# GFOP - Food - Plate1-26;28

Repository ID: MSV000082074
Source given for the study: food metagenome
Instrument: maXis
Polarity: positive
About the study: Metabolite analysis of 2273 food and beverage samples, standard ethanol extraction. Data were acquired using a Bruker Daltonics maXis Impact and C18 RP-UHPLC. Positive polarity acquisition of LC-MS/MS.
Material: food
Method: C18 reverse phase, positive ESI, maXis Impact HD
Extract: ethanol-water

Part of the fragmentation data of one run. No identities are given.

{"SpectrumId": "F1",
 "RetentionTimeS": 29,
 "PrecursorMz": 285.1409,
 "peaks": [[110.0711,58],[136.0393,12],[137.0465,9],[138.0542,11],[176.0809,18],[195.0759,12],[195.1126,14],[197.0914,100],[198.0962,13],[211.1093,8],[221.1030,37],[226.1296,40],[239.1031,9],[241.0828,81],[249.0992,21],[259.0833,16],[270.1201,25],[285.1451,55]]}

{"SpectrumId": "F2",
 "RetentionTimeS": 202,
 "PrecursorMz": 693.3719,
 "peaks": [[129.1003,30],[215.1149,35],[216.0983,100],[218.1508,25],[228.1319,40],[313.1161,30],[330.1363,33],[441.1721,59],[443.2267,33],[447.2555,35],[458.1991,42],[485.2333,43],[543.2870,39],[554.2604,38],[556.2667,25],[571.2825,62],[572.2852,30],[684.3732,65]]}

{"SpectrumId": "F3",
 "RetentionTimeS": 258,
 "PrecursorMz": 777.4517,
 "peaks": [[120.0815,9],[147.1125,5],[260.1949,11],[261.1234,21],[288.1349,9],[306.1459,3],[332.1598,22],[333.1627,4],[359.2655,4],[401.1821,38],[402.1864,8],[419.1911,16],[420.1971,4],[446.2961,8],[500.2504,17],[501.2561,6],[518.2631,5],[777.4518,100]]}

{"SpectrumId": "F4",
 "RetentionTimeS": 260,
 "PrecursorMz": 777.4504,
 "peaks": [[120.0806,12],[147.1144,6],[260.1953,10],[261.1226,29],[261.1999,5],[262.1243,4],[288.1359,10],[332.1589,27],[333.1570,3],[359.2628,3],[401.1837,37],[402.1861,8],[419.1925,21],[420.2019,4],[446.2917,8],[500.2505,20],[501.2468,9],[777.4526,100]]}

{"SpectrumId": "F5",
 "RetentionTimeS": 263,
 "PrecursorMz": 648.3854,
 "peaks": [[86.0969,7],[129.1005,12],[184.0741,6],[187.1437,17],[205.1037,5],[226.1210,8],[226.1552,5],[233.0925,6],[297.1942,6],[333.0622,100],[334.0669,46],[335.0591,59],[336.0639,22],[337.0676,6],[337.1041,37],[355.7178,6],[445.1931,8],[516.2670,8]]}

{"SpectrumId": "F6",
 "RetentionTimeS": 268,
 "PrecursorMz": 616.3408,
 "peaks": [[120.0794,16],[129.1008,11],[136.0765,13],[191.1175,14],[287.9478,9],[289.9447,9],[291.9385,12],[310.9389,10],[331.9543,19],[351.9608,10],[393.9725,36],[413.9742,24],[415.9753,19],[455.9828,25],[475.9914,32],[477.9908,40],[540.0071,100],[558.0135,63]]}

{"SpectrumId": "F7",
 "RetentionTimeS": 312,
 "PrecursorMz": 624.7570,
 "peaks": [[331.9541,1],[393.9693,2],[413.9766,1],[415.9744,2],[455.9861,2],[475.9942,2],[477.9894,4],[540.0062,10],[541.0095,1],[558.0166,4],[622.0298,100],[623.0324,17]]}

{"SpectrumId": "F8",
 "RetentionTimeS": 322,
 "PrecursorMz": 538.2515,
 "peaks": [[129.1005,3],[502.2321,5],[503.2369,2],[520.2411,15],[521.2474,5],[522.2477,2],[538.2520,100]]}

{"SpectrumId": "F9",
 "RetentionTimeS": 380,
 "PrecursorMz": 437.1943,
 "peaks": [[110.0716,10],[156.0763,11],[184.0741,4],[394.2836,1],[437.1943,100]]}

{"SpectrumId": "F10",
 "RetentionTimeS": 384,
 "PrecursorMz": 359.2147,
 "peaks": [[86.0977,5],[107.0607,10],[121.0746,8],[125.0006,9],[131.0600,4],[133.0353,5],[148.0882,13],[149.0716,14],[167.0830,8],[176.0819,30],[181.0222,4],[184.0728,100],[194.0947,5],[217.0969,5],[222.0856,8],[223.1035,7],[240.0975,11],[250.1165,4]]}

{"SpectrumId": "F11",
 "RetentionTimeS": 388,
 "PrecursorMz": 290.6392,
 "peaks": [[86.0972,22],[98.9836,9],[104.1079,19],[124.9999,58],[136.9318,17],[154.9417,10],[162.9453,12],[166.0624,10],[172.9530,11],[180.9563,23],[181.0266,17],[184.0735,100],[185.0778,10],[190.9616,11],[198.9695,26],[216.9783,43],[228.9780,9],[240.0991,33]]}

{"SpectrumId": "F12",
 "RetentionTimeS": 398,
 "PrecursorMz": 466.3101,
 "peaks": [[104.1063,24],[110.0700,82],[125.0009,8],[156.0768,100],[157.0787,8],[184.0726,45],[185.0783,6],[420.2981,5]]}

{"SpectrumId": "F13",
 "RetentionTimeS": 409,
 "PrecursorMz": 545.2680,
 "peaks": [[86.0969,3],[104.1073,21],[105.1098,1],[124.9995,5],[184.0733,100],[185.0769,6],[258.1100,3],[361.2754,1],[483.2501,1],[526.3305,5],[527.3333,2]]}

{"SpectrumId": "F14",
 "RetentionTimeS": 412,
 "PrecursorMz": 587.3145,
 "peaks": [[86.0977,8],[104.1071,36],[146.9807,17],[184.0743,13],[212.0495,3],[240.0998,5],[367.1943,9],[368.1986,4],[385.2779,4],[407.2524,6],[487.2209,6],[503.1856,5],[505.1996,6],[531.2481,100],[532.2540,16],[550.3334,5],[558.0182,4],[587.3229,5]]}

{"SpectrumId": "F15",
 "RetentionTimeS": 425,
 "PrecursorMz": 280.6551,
 "peaks": [[86.0968,18],[104.1077,22],[112.9891,9],[124.9996,52],[136.9303,26],[139.0294,11],[146.9953,7],[149.0131,8],[154.9418,25],[172.9523,19],[180.9582,16],[181.0272,17],[184.0736,100],[190.9624,13],[198.9673,20],[216.9787,27],[217.9864,7],[240.0998,22]]}

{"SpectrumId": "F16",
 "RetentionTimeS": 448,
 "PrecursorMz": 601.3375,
 "peaks": [[98.9842,6],[104.1066,18],[155.0104,14],[173.0197,8],[184.0735,84],[185.0733,6],[267.2671,5],[341.3048,100],[342.3088,16],[478.3297,5],[598.3916,23],[599.3903,13]]}

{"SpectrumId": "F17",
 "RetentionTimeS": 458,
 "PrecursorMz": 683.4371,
 "peaks": [[184.0742,18],[425.3361,4],[487.2705,3],[540.3738,4],[622.0322,6],[683.4360,100]]}

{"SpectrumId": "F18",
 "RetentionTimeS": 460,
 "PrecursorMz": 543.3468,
 "peaks": [[86.0960,4],[104.1070,43],[105.1098,4],[146.9811,10],[184.0727,14],[247.2026,4],[341.1814,16],[341.3065,16],[342.1808,6],[487.2074,4],[487.2792,100],[488.2847,17],[506.3656,6],[524.3710,3]]}

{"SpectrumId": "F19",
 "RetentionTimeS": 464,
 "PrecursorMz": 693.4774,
 "peaks": [[184.0732,38],[185.0816,3],[208.1102,4],[359.2394,3],[396.2425,6],[415.2123,3],[415.7196,3],[693.4783,100]]}

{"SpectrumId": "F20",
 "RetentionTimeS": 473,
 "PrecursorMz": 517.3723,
 "peaks": [[184.0717,26],[471.2916,5],[475.2794,6],[517.3743,100]]}

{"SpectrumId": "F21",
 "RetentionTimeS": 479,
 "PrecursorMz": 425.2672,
 "peaks": [[85.0294,7],[119.0867,3],[131.0000,16],[131.0855,4],[149.0127,31],[167.0210,13],[175.0982,7],[184.0737,8],[184.0986,6],[195.1046,4],[221.1220,12],[341.1760,6],[367.1967,42],[368.1993,15],[369.1859,5],[369.3033,4],[385.2086,6],[425.2659,100]]}

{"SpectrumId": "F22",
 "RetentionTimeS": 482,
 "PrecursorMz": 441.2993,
 "peaks": [[184.0710,2],[367.1998,4],[441.2984,100]]}

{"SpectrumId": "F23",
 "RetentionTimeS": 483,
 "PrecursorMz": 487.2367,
 "peaks": [[184.0713,13],[367.1962,100],[368.1991,31],[369.1985,5],[385.2054,4]]}

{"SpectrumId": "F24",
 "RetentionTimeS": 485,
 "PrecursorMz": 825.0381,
 "peaks": [[149.0113,1],[184.0721,12],[185.0806,1],[221.1189,22],[222.1218,1],[367.1972,4],[422.2592,27],[422.7634,9],[423.2612,3],[423.7556,1],[424.2645,1],[425.2670,100],[426.2712,20],[427.2750,3],[478.3249,1]]}

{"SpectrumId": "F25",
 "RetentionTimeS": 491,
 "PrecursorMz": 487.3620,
 "peaks": [[184.0738,16],[341.1788,3],[367.1894,3],[369.2147,7],[485.3245,22],[487.3603,100]]}

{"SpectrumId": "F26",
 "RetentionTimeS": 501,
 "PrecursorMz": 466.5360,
 "peaks": [[86.0960,4],[124.9997,9],[140.0668,2],[184.0727,13],[242.2842,5],[331.2137,4],[464.3866,23],[466.5359,100]]}

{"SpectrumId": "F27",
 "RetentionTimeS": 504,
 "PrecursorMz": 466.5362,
 "peaks": [[86.0963,4],[125.0008,15],[184.0735,16],[242.2828,2],[343.2259,2],[464.3870,21],[466.5354,100]]}

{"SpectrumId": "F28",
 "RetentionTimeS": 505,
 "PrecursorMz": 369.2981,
 "peaks": [[169.0554,3],[311.1883,4],[367.1954,28],[369.2986,100]]}

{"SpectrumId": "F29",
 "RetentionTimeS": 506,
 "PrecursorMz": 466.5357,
 "peaks": [[86.0956,2],[124.9996,10],[140.0675,19],[184.0722,14],[343.2273,6],[464.3870,17],[466.5366,100]]}

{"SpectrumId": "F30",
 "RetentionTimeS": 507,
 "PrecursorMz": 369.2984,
 "peaks": [[123.0104,4],[133.9898,3],[170.0260,3],[209.0441,5],[215.1793,6],[228.0656,6],[237.0799,7],[267.0880,6],[311.2906,5],[329.2480,9],[367.1943,100],[369.2999,33]]}

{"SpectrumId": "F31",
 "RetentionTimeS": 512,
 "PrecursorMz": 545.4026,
 "peaks": [[184.0748,14],[339.2213,5],[545.4020,100]]}

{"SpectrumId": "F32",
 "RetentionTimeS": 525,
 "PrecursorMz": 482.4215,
 "peaks": [[85.0284,30],[144.1009,12],[145.0985,5],[184.0721,14],[256.3157,6],[297.2043,7],[321.3149,5],[322.3203,6],[423.3510,8],[424.3512,6],[480.5544,44],[482.4219,100]]}

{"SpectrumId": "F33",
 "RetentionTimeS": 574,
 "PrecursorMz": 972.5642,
 "peaks": [[131.0848,3],[152.0720,3],[188.0915,9],[201.1637,3],[206.1034,3],[220.0381,6],[268.0573,3],[286.0710,2],[304.0802,5],[385.2747,14],[386.2770,4],[669.4900,100],[670.4937,51],[671.4967,10],[888.5211,7],[889.5240,4],[936.5422,4],[972.5605,4]]}

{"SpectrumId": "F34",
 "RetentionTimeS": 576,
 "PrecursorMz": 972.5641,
 "peaks": [[121.1012,4],[131.0848,3],[152.0700,4],[184.0727,7],[188.0907,9],[201.1628,4],[220.0359,8],[304.0779,6],[324.9988,3],[385.2732,16],[386.2755,5],[669.4885,100],[670.4924,43],[671.4981,13],[888.5248,10],[889.5209,5],[954.5403,3],[972.5594,4]]}

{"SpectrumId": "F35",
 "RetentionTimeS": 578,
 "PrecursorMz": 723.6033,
 "peaks": [[81.0715,4],[95.0858,3],[121.1019,6],[125.0004,4],[184.0730,93],[185.0764,13],[265.2506,5],[292.3092,5],[305.2868,9],[339.2278,3],[339.2909,100],[390.2786,12],[464.3131,5],[587.5412,13],[681.4771,3],[720.5907,5],[721.5936,4],[723.6022,70]]}

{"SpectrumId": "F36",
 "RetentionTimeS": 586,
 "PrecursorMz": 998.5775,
 "peaks": [[152.0709,3],[188.0918,8],[206.1024,4],[220.0378,5],[268.0590,3],[286.0689,3],[304.0801,4],[385.2744,2],[695.5058,100],[696.5085,52],[697.5129,14],[698.5142,2],[914.5350,7],[915.5386,4],[962.5530,3],[963.5596,2],[980.5677,2],[998.5776,5]]}

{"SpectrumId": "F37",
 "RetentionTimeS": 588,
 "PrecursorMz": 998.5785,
 "peaks": [[152.0695,2],[188.0921,9],[206.1028,4],[220.0376,7],[268.0583,3],[286.0678,3],[304.0805,4],[385.2750,3],[695.5062,100],[696.5094,53],[697.5114,14],[914.5352,9],[915.5408,6],[916.5424,2],[962.5581,3],[980.5725,3],[981.5679,2],[998.5759,4]]}

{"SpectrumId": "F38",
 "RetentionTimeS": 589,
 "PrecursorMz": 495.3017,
 "peaks": [[184.0712,1],[242.2863,1],[270.3147,1],[492.5511,1],[495.3014,100]]}

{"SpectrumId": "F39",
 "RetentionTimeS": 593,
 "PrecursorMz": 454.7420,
 "peaks": [[86.0963,12],[125.0003,29],[140.9835,10],[154.9991,10],[163.0144,28],[166.0645,10],[166.9984,15],[169.0113,9],[177.0196,12],[181.0230,21],[184.0737,100],[185.0044,11],[189.0083,14],[191.0050,12],[201.0014,9],[211.0285,12],[215.0192,10],[382.1707,11]]}

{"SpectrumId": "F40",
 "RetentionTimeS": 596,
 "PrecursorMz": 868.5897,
 "peaks": [[86.0972,1],[124.9995,1],[146.9821,4],[184.0733,100],[185.0766,6],[196.0733,13],[197.0770,2],[524.3129,1],[669.4894,2],[691.4725,14],[692.4763,1],[815.4645,7],[865.5584,2],[868.5882,10]]}

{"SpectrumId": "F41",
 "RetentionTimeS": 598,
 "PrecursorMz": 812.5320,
 "peaks": [[93.0716,1],[105.0710,1],[125.0003,2],[131.0849,2],[145.1012,1],[159.1175,2],[184.0735,100],[185.0768,6],[186.0774,1],[201.1628,2],[328.2661,2],[387.2898,6],[388.2937,2],[668.5133,1],[669.5045,1],[671.5054,28],[672.5095,13],[673.5134,4]]}

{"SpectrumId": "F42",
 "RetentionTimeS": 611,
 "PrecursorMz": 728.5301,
 "peaks": [[86.0960,2],[95.0864,1],[124.9992,1],[184.0735,100],[185.0766,5],[265.2538,1],[337.2738,1],[339.2912,13],[340.2945,3],[390.2787,2],[589.5562,11],[590.5646,4],[591.5625,1],[728.5255,7]]}

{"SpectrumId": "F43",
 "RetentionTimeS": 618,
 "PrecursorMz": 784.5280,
 "peaks": [[146.9820,17],[184.0734,78],[185.0763,9],[186.0780,5],[337.2744,4],[354.2806,4],[577.5210,5],[599.5042,8],[601.4628,12],[602.4669,5],[647.5059,100],[648.5096,29],[723.4952,10],[724.4988,4],[725.4545,26],[726.4582,12],[782.5701,19],[784.5286,17]]}

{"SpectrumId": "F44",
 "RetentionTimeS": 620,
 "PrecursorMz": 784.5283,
 "peaks": [[125.0002,4],[146.9819,18],[184.0736,100],[185.0763,23],[186.0781,12],[577.5209,4],[599.5029,9],[600.5048,3],[601.4615,8],[647.5059,27],[648.5087,8],[723.4974,9],[724.5013,4],[725.4543,17],[726.4592,8],[781.5500,6],[782.5690,19],[784.5286,10]]}

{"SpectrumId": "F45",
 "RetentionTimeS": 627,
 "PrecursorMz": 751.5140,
 "peaks": [[95.0873,1],[119.0864,1],[124.9990,2],[131.0861,1],[145.1014,1],[146.9817,2],[184.0733,100],[185.0761,4],[225.2229,2],[299.2595,2],[354.2786,2],[385.2753,3],[386.2771,3],[387.2805,1],[609.4906,47],[610.4936,19],[611.4963,4]]}

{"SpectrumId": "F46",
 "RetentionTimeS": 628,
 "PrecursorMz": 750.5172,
 "peaks": [[86.0967,1],[95.0863,1],[124.9986,2],[184.0733,100],[185.0769,6],[186.0763,1],[225.2218,1],[299.2559,1],[354.2773,2],[363.2487,1],[385.2745,6],[386.2801,5],[387.2824,1],[606.4958,1],[609.4891,26],[610.4910,14],[611.4955,3]]}

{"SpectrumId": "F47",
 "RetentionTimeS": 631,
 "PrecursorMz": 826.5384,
 "peaks": [[86.0965,5],[124.9991,2],[146.9816,36],[164.9930,4],[184.0734,100],[185.0776,5],[439.2193,1],[513.2402,3],[621.4907,11],[622.4936,5],[623.4943,2],[643.4728,58],[644.4761,26],[645.4803,7],[767.4651,45],[768.4689,23],[769.4756,7],[826.5400,59]]}

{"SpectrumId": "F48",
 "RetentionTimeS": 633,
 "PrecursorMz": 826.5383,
 "peaks": [[86.0964,4],[117.0915,2],[124.9993,2],[146.9814,33],[164.9910,3],[184.0734,100],[185.0770,5],[513.2357,2],[621.4879,13],[622.4907,5],[623.4908,1],[643.4714,61],[644.4744,31],[645.4794,8],[767.4653,49],[768.4666,24],[769.4728,7],[826.5385,58]]}

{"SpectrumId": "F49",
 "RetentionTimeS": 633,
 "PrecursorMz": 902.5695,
 "peaks": [[86.0973,6],[146.9821,45],[164.9915,3],[184.0744,14],[513.2339,3],[515.2576,4],[599.5074,5],[697.5195,13],[698.5230,8],[717.4843,3],[719.5038,86],[720.5085,42],[721.5126,11],[843.4980,62],[844.5020,33],[845.4996,8],[900.5513,3],[902.5690,100]]}

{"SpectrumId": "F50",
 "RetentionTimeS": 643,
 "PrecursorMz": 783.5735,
 "peaks": [[86.0975,2],[124.9990,2],[146.9816,19],[164.0085,2],[184.0734,100],[185.0763,9],[186.0774,2],[577.5212,7],[599.5040,11],[600.5065,5],[605.4562,2],[645.4871,5],[723.4972,12],[724.4944,5],[725.4601,3],[780.5503,5],[781.5595,2],[783.5745,9]]}

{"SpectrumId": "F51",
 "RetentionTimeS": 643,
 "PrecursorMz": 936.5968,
 "peaks": [[184.0725,29],[188.0922,23],[220.0362,12],[304.0799,8],[305.2848,25],[326.0621,15],[385.2736,28],[386.2782,9],[586.2933,19],[633.5267,100],[634.5278,47],[635.5381,9],[637.5238,12],[852.5577,16],[853.5583,9],[918.5911,7],[933.5638,7],[936.5998,10]]}

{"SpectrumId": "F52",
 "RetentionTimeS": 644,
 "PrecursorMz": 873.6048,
 "peaks": [[124.9998,1],[146.9821,3],[184.0733,100],[185.0764,4],[186.0797,1],[186.1236,2],[447.2934,2],[505.3312,2],[550.3306,2],[563.3731,2],[693.4895,6],[694.4940,3],[737.5051,1],[760.5837,2],[817.4782,4],[870.5984,5],[871.6006,5],[873.6036,87]]}

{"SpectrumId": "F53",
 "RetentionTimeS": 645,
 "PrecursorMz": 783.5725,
 "peaks": [[86.0967,3],[146.9823,25],[164.0081,3],[184.0735,100],[185.0762,9],[186.0774,2],[577.5225,10],[578.5233,3],[599.5015,13],[600.5042,6],[645.4876,4],[723.4971,18],[724.5013,7],[725.4581,3],[743.4645,2],[780.5508,5],[781.5558,3],[783.5740,11]]}

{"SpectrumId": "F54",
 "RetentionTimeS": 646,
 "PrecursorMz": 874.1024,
 "peaks": [[86.0978,2],[146.9821,2],[184.0736,100],[185.0784,5],[447.2978,1],[505.3337,2],[599.5032,1],[621.4240,1],[693.4815,5],[694.4935,2],[737.5081,2],[760.5798,1],[817.4816,4],[818.4823,2],[870.6061,5],[871.5997,4],[872.5991,4],[874.1052,77]]}

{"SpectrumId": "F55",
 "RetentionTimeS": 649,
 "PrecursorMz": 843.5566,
 "peaks": [[119.0879,2],[131.0849,3],[184.0726,31],[185.0792,3],[196.0737,2],[354.2777,3],[417.2449,2],[475.2946,2],[591.3718,2],[649.4085,3],[699.5369,35],[700.5417,23],[701.4835,2],[701.5491,5],[783.5672,3],[820.5490,3],[841.5829,3],[843.5573,100]]}

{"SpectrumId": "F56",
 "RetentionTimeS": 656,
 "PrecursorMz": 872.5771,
 "peaks": [[146.9792,1],[184.0740,33],[185.0776,2],[200.1225,1],[417.2470,2],[475.2849,2],[533.3297,1],[649.4183,1],[693.4896,2],[694.4928,1],[760.5850,1],[765.4964,3],[766.5041,1],[817.4825,1],[823.5391,1],[870.1047,2],[870.5983,3],[872.5771,100]]}

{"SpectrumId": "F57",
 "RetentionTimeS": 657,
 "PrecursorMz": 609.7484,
 "peaks": [[282.2780,2],[284.2936,2],[310.3145,3],[327.3409,2],[380.2442,3],[389.2564,5],[409.2690,3],[438.2879,3],[447.2980,3],[505.3435,3],[607.4049,2],[607.5305,4],[609.7468,100]]}

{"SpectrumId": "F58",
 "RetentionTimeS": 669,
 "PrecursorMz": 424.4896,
 "peaks": [[135.0811,3],[137.0991,3],[149.0973,5],[163.1090,4],[165.0891,14],[177.0894,4],[191.1117,3],[205.1209,7],[424.4892,100]]}

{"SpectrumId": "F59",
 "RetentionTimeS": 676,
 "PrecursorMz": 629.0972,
 "peaks": [[563.3757,6],[585.5338,7],[629.0946,100]]}

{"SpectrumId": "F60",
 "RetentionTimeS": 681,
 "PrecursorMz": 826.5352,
 "peaks": [[86.0979,2],[125.0003,2],[146.9820,6],[184.0733,100],[185.0762,3],[621.4911,2],[622.4933,1],[643.4697,11],[644.4753,5],[767.4626,8],[768.4677,4],[769.4680,2],[826.5378,11]]}

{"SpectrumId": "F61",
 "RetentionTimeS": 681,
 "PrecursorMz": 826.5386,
 "peaks": [[86.0977,2],[125.0001,2],[146.9822,6],[184.0737,100],[185.0770,4],[621.4911,3],[622.4938,1],[643.4713,10],[644.4741,5],[645.4835,2],[767.4614,8],[768.4684,4],[769.4691,1],[826.5370,10]]}

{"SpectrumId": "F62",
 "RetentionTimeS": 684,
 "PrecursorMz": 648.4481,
 "peaks": [[115.0767,3],[648.4421,100]]}

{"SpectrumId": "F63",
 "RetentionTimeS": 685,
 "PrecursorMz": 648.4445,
 "peaks": [[264.2701,3],[632.0788,2],[645.5035,2],[648.4430,100]]}

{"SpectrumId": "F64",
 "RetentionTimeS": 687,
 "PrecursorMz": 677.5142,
 "peaks": [[184.0737,23],[185.0749,2],[264.2731,3],[677.5117,100]]}

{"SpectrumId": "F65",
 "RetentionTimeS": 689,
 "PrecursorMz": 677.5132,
 "peaks": [[101.0723,1],[184.0724,8],[264.2681,1],[677.5129,100]]}

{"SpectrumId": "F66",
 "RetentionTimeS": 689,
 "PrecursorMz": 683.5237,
 "peaks": [[184.0738,5],[680.5167,13],[681.2551,3],[681.4168,4],[681.5304,4],[683.5226,100]]}

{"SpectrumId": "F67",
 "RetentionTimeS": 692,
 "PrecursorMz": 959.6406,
 "peaks": [[184.0704,4],[200.1217,2],[475.2816,2],[563.3765,2],[591.3763,3],[649.4069,3],[652.5387,3],[653.5566,3],[679.4607,3],[707.4554,3],[765.5104,3],[937.1378,2],[957.6634,3],[959.6417,100]]}

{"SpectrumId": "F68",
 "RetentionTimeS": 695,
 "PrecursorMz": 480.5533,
 "peaks": [[478.5282,5],[480.5521,100]]}

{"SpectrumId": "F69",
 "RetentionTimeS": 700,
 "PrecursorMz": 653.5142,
 "peaks": [[108.0872,1],[257.2262,3],[274.2499,2],[292.2606,1],[651.4327,1],[653.5142,100]]}

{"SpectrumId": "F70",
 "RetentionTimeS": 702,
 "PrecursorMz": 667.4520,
 "peaks": [[283.2619,4],[311.2957,6],[312.2965,2],[389.2591,2],[390.2529,2],[452.2863,2],[510.5610,2],[563.3777,2],[621.4169,2],[651.4360,3],[667.4538,100]]}

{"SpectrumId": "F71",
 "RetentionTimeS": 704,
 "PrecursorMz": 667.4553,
 "peaks": [[283.2653,3],[311.2950,4],[438.2932,2],[447.3035,1],[481.3122,1],[651.4284,2],[651.7706,2],[667.4539,100]]}

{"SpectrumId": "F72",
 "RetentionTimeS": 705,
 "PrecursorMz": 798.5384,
 "peaks": [[86.0962,8],[146.9812,63],[184.0733,100],[185.0763,14],[186.0784,10],[593.4885,6],[597.4917,17],[598.4917,5],[615.4721,18],[616.4765,10],[619.4700,75],[620.4754,28],[739.4680,52],[740.4738,26],[741.4752,6],[743.4639,68],[744.4684,17],[798.5405,35]]}

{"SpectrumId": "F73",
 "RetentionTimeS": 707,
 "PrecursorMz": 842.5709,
 "peaks": [[86.0974,6],[146.9810,9],[184.0732,40],[399.2924,10],[400.2961,4],[657.4911,6],[658.4952,3],[659.5041,90],[660.4048,4],[660.5083,41],[661.5126,7],[781.4784,5],[782.4794,4],[783.4977,100],[784.4987,47],[785.4986,10],[840.5546,9],[842.5690,78]]}

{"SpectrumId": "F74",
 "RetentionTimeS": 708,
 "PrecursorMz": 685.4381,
 "peaks": [[184.0722,1],[682.5423,1],[685.4377,100]]}
